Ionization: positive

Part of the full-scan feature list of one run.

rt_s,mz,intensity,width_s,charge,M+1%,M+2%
444,703.574,3.5e3,11,-,-,-
444,273.917,3.0e3,3,-,-,-
444,184.985,1.1e4,31,-,-,-
444,305.247,2.6e3,2,-,-,-
444,496.339,3.1e3,5,-,-,-
444,461.284,2.5e3,5,-,-,-
444,735.418,1.0e4,3,1,39,13
444,413.271,7.2e3,4,1,25,-
444,185.115,4.9e3,31,-,-,-
444,516.387,3.4e3,4,-,-,-
445,337.104,4.3e3,24,1,21,-
445,266.935,2.5e3,21,-,-,-
445,186.981,4.7e3,30,-,-,-
445,478.328,2.6e3,15,-,-,-
445,236.073,2.7e3,12,-,-,-
446,538.388,8.6e3,3,1,27,-
446,812.614,3.3e3,20,-,-,-
447,435.181,8.7e3,4,1,27,-
448,351.217,1.3e4,3,1,35,17
448,546.485,8.0e3,11,1,37,-
448,540.343,5.2e3,3,1,25,-
448,293.225,4.4e3,3,1,27,-
448,453.161,3.6e3,5,1,27,40
448,506.493,3.4e3,19,1,36,-
448,452.171,3.3e3,3,-,-,-
448,578.522,3.2e3,4,-,-,-
448,526.428,2.5e3,3,1,34,-
448,515.126,2.4e3,3,-,-,-
448,311.237,2.0e4,3,1,21,-
448,445.336,3.7e3,9,-,-,-
448,460.271,3.4e3,21,-,-,-
448,497.151,3.2e3,3,1,30,-
448,189.113,2.6e3,11,-,-,-
448,480.344,6.1e3,5,-,-,-
448,419.205,2.5e3,4,1,37,-
449,560.408,9.3e3,5,-,-,-
449,167.986,2.7e3,5,-,-,-
449,578.513,2.7e3,5,1,38,-
449,147.932,2.5e3,14,-,-,-
449,482.407,2.6e3,5,-,-,-
449,229.139,4.8e3,6,-,-,-
450,584.405,5.4e3,3,1,28,-
450,111.091,2.9e3,14,-,-,-
450,695.385,2.6e3,3,1,46,-
450,163.098,2.5e3,25,-,-,-
450,229.142,4.9e3,7,-,-,-
450,133.064,4.6e3,95,-,-,-
450,384.310,2.9e3,26,-,-,-
450,125.085,7.9e3,30,-,-,-
450,437.188,3.7e3,4,-,-,-
450,516.383,3.6e3,5,-,-,-
450,258.130,2.7e3,8,-,-,-
450,332.336,1.4e4,4,-,-,-
450,198.941,1.1e4,3,-,-,-
450,241.884,7.7e3,2,-,-,-
450,255.945,7.1e3,2,-,-,-
450,280.098,5.5e3,2,-,-,-
450,132.055,4.7e3,1,-,-,-
450,100.112,3.7e3,2,-,-,-
450,330.080,2.7e3,1,-,-,-
451,163.098,2.7e3,7,-,-,-
451,256.263,1.4e4,4,-,-,-
451,744.555,8.4e3,18,1,34,-
451,766.541,2.4e3,4,-,-,-
451,378.297,6.1e3,9,-,-,-
451,451.105,2.4e3,4,1,44,-
452,182.962,4.4e3,90,-,-,-
452,811.666,4.1e3,18,-,-,-
452,255.232,2.8e3,3,-,-,-
452,403.281,2.5e3,3,-,-,-
452,639.283,5.1e3,11,-,-,-
452,238.222,3.9e3,3,-,-,-
452,381.299,3.0e3,3,-,-,-
452,311.151,1.0e4,3,1,29,40
452,219.210,7.0e3,3,-,-,-
452,334.205,5.1e3,3,-,-,-
452,318.226,4.1e3,3,-,-,-
452,238.225,3.6e3,2,-,-,-
452,359.241,3.3e3,18,-,-,-
452,293.177,3.1e3,3,-,-,-
453,352.177,1.2e4,3,1,19,38
453,368.198,1.8e4,3,2,48,-
453,742.775,1.4e4,1,-,-,-
453,796.544,1.1e4,2,1,43,-
453,753.360,8.2e3,3,1,43,-
453,755.494,5.1e3,3,-,-,-
453,167.990,2.4e3,3,-,-,-
454,455.181,1.9e4,2,1,24,-
454,377.185,1.1e4,3,2,46,-
454,159.076,1.1e4,3,-,-,-
454,473.416,1.1e4,2,-,-,-
454,529.255,5.8e3,3,1,34,-
454,325.138,5.7e3,3,-,-,-
454,360.209,4.8e3,2,2,63,-
454,378.185,4.5e3,3,2,49,-
454,804.398,8.5e3,3,1,42,17
454,703.448,6.2e3,3,1,36,-
454,585.322,4.0e3,5,1,28,-
455,787.411,3.7e3,3,1,45,-
455,395.204,2.8e3,4,-,-,-
